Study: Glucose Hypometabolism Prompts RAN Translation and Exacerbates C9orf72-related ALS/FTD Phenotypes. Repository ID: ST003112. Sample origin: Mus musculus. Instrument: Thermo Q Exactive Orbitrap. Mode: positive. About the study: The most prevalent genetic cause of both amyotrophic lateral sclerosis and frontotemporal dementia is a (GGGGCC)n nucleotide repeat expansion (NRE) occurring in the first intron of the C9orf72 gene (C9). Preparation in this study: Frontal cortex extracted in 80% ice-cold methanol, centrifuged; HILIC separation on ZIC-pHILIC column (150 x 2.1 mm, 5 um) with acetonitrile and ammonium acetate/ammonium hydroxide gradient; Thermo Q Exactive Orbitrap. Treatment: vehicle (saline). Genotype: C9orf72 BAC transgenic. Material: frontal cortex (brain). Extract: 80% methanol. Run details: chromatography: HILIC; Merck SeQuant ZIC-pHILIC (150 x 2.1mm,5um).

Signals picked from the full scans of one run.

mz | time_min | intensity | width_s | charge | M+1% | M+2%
198.037 | 12.03 | 5.2e7 | 12 | 1 | 7 | 1
176.055 | 12.03 | 2.7e7 | 13 | 1 | 7 | 1
158.044 | 12.03 | 5.1e6 | 10 | 1 | 7 | -
373.084 | 12.03 | 3.1e6 | 13 | 1 | 15 | 3
214.011 | 12.03 | 2.2e6 | 13 | 1 | 6 | 8
105.042 | 12.03 | 2.0e6 | 13 | 1 | 5 | -
220.003 | 12.03 | 7.6e5 | 10 | - | - | -
88.039 | 12.03 | 7.2e5 | 13 | - | - | -
83.060 | 12.05 | 2.8e6 | 25 | - | - | -
239.063 | 12.05 | 2.7e6 | 12 | 1 | 8 | -
242.641 | 12.11 | 8.7e5 | 17 | 2 | 20 | -
325.042 | 12.11 | 8.5e5 | 12 | 1 | 11 | -
191.066 | 12.11 | 4.9e5 | 20 | - | - | -
205.154 | 12.13 | 5.1e5 | 16 | 1 | 10 | -
233.112 | 12.19 | 6.7e6 | 11 | 1 | 9 | 1
428.035 | 12.19 | 4.2e6 | 13 | 1 | 11 | 3
216.086 | 12.19 | 4.6e5 | 11 | 1 | 11 | -
335.073 | 12.21 | 6.6e5 | 11 | 1 | 9 | -
262.102 | 12.21 | 5.2e5 | 34 | 1 | 10 | -
447.066 | 12.25 | 2.0e6 | 12 | 1 | 12 | 3
151.625 | 12.27 | 4.8e5 | 10 | 2 | 18 | -
175.144 | 12.29 | 1.0e6 | 9 | 1 | 11 | -
608.087 | 12.29 | 9.8e5 | 14 | 1 | 21 | 6
349.053 | 12.35 | 4.5e6 | 12 | 1 | 10 | 2
137.045 | 12.35 | 1.2e6 | 12 | 1 | 6 | -
142.026 | 12.37 | 1.3e6 | 17 | - | - | -
204.086 | 12.40 | 8.1e6 | 10 | 1 | 9 | 1
186.076 | 12.40 | 2.1e6 | 10 | 1 | 9 | -
138.055 | 12.40 | 9.6e5 | 10 | 1 | 8 | -
144.065 | 12.40 | 4.8e5 | 11 | 1 | 6 | -
83.060 | 12.46 | 2.1e6 | 10 | - | - | -
144.982 | 12.48 | 1.8e6 | 15 | 1 | 4 | 44
248.052 | 12.48 | 6.6e5 | 12 | - | - | -
213.015 | 12.48 | 5.0e5 | 12 | 1 | 6 | -
324.058 | 12.50 | 1.0e6 | 14 | 1 | 10 | 2
83.060 | 12.63 | 2.1e6 | 14 | - | - | -
192.032 | 12.63 | 8.9e5 | 18 | 1 | 7 | -
123.055 | 12.71 | 1.6e6 | 263 | - | - | -
136.061 | 12.71 | 8.2e5 | 229 | - | - | -
255.097 | 12.71 | 6.6e5 | 33 | 1 | 12 | -
103.086 | 12.71 | 6.2e5 | 23 | 1 | 5 | -
83.060 | 12.86 | 2.0e6 | 10 | - | - | -
273.036 | 12.86 | 5.7e5 | 13 | 1 | 8 | -
437.132 | 12.90 | 9.5e5 | 14 | 1 | 18 | 3
427.094 | 12.99 | 9.9e5 | 13 | 1 | 16 | 9
189.159 | 13.20 | 1.6e7 | 17 | 1 | 10 | -
152.056 | 13.22 | 6.1e5 | 12 | 1 | 7 | -
386.046 | 13.22 | 5.8e5 | 14 | 1 | 11 | -
364.064 | 13.24 | 8.8e6 | 12 | 1 | 10 | 2
83.060 | 13.31 | 2.3e6 | 30 | - | - | -
118.086 | 13.31 | 1.5e6 | 387 | - | - | -
584.087 | 13.37 | 9.2e5 | 14 | 1 | 18 | 5
278.063 | 13.39 | 6.2e5 | 16 | 1 | 7 | -
261.036 | 13.41 | 6.8e5 | 18 | 1 | 7 | -
277.102 | 13.56 | 2.3e7 | 13 | 1 | 11 | 1
83.060 | 13.58 | 2.3e6 | 26 | - | - | -
144.982 | 13.64 | 9.4e5 | 30 | - | - | -
191.138 | 13.75 | 7.3e5 | 13 | 1 | 8 | -
613.157 | 13.79 | 3.4e6 | 13 | 1 | 23 | 10
307.082 | 13.79 | 7.2e5 | 10 | 2 | 21 | -
83.060 | 13.86 | 1.7e6 | 8 | - | - | -
158.154 | 13.93 | 8.1e5 | 5 | - | - | -
133.097 | 13.95 | 1.3e6 | 5 | - | - | -
189.134 | 13.95 | 5.4e5 | 21 | 1 | 8 | -
133.097 | 14.08 | 2.6e6 | 13 | 1 | 5 | 1
161.128 | 14.08 | 2.6e6 | 8 | - | - | -
132.076 | 14.08 | 1.9e6 | 84 | - | - | -
116.070 | 14.08 | 1.1e6 | 18 | 1 | 7 | -
238.037 | 14.08 | 6.9e5 | 12 | 1 | 7 | 4
246.180 | 14.16 | 4.8e6 | 14 | 1 | 12 | -
327.079 | 14.23 | 6.7e6 | 12 | 1 | 12 | 2
631.169 | 14.23 | 4.2e6 | 11 | 1 | 25 | 6
343.053 | 14.23 | 8.5e5 | 14 | 1 | 14 | 7
408.160 | 14.23 | 5.4e5 | 14 | 1 | 15 | -
305.097 | 14.25 | 2.1e7 | 11 | 1 | 12 | 2
161.128 | 14.25 | 8.1e6 | 9 | - | - | -
148.060 | 14.25 | 3.3e6 | 14 | 1 | 6 | 1
144.102 | 14.25 | 1.1e6 | 7 | - | - | -
355.018 | 14.33 | 2.0e6 | 13 | 1 | 8 | 2
372.044 | 14.33 | 5.9e5 | 13 | 1 | 8 | -
263.087 | 14.35 | 4.7e5 | 15 | 1 | 11 | -
161.128 | 14.37 | 1.3e7 | 14 | 1 | 8 | -
144.102 | 14.37 | 1.8e6 | 14 | 1 | 7 | -
444.030 | 14.57 | 1.0e6 | 17 | 1 | 11 | 3
83.060 | 14.65 | 1.6e6 | 5 | - | - | -
144.982 | 14.68 | 8.5e5 | 199 | - | - | -
338.029 | 14.68 | 7.5e5 | 13 | 1 | 9 | 5
156.076 | 15.01 | 6.7e5 | 39 | 1 | 7 | -
112.087 | 15.03 | 6.5e5 | 274 | - | - | -
130.086 | 15.05 | 3.5e6 | 18 | 1 | 6 | -
147.112 | 15.07 | 2.0e7 | 18 | 1 | 0 | 1
148.116 | 15.07 | 1.3e6 | 18 | 1 | 2 | -
358.199 | 15.07 | 5.0e5 | 14 | 1 | 12 | 4
83.060 | 15.11 | 1.6e6 | 6 | - | - | -
147.076 | 15.22 | 9.1e5 | 22 | - | - | -
215.016 | 15.28 | 4.7e5 | 13 | 1 | 8 | -
181.028 | 15.35 | 4.9e5 | 282 | - | - | -
464.080 | 15.54 | 1.8e6 | 13 | 1 | 16 | 4
175.118 | 15.56 | 4.6e7 | 20 | 1 | 7 | -
114.091 | 15.56 | 1.4e6 | 372 | - | - | -
158.154 | 15.58 | 9.1e5 | 162 | - | - | -
176.116 | 15.60 | 7.2e5 | 23 | 1 | 5 | -
136.061 | 15.60 | 6.1e5 | 60 | - | - | -
130.159 | 15.82 | 1.7e6 | 191 | - | - | -
123.055 | 16.46 | 1.4e6 | 70 | - | - | -
175.118 | 16.62 | 1.8e6 | 26 | - | - | -
105.042 | 16.71 | 6.7e5 | 119 | - | - | -
158.154 | 16.77 | 8.7e5 | 53 | - | - | -
136.061 | 16.86 | 5.0e5 | 45 | - | - | -
163.132 | 17.02 | 5.6e6 | 375 | - | - | -
180.159 | 17.11 | 1.6e6 | 468 | - | - | -
234.076 | 17.45 | 5.1e5 | 90 | 1 | 7 | 5
130.159 | 17.47 | 1.5e6 | 53 | - | - | -
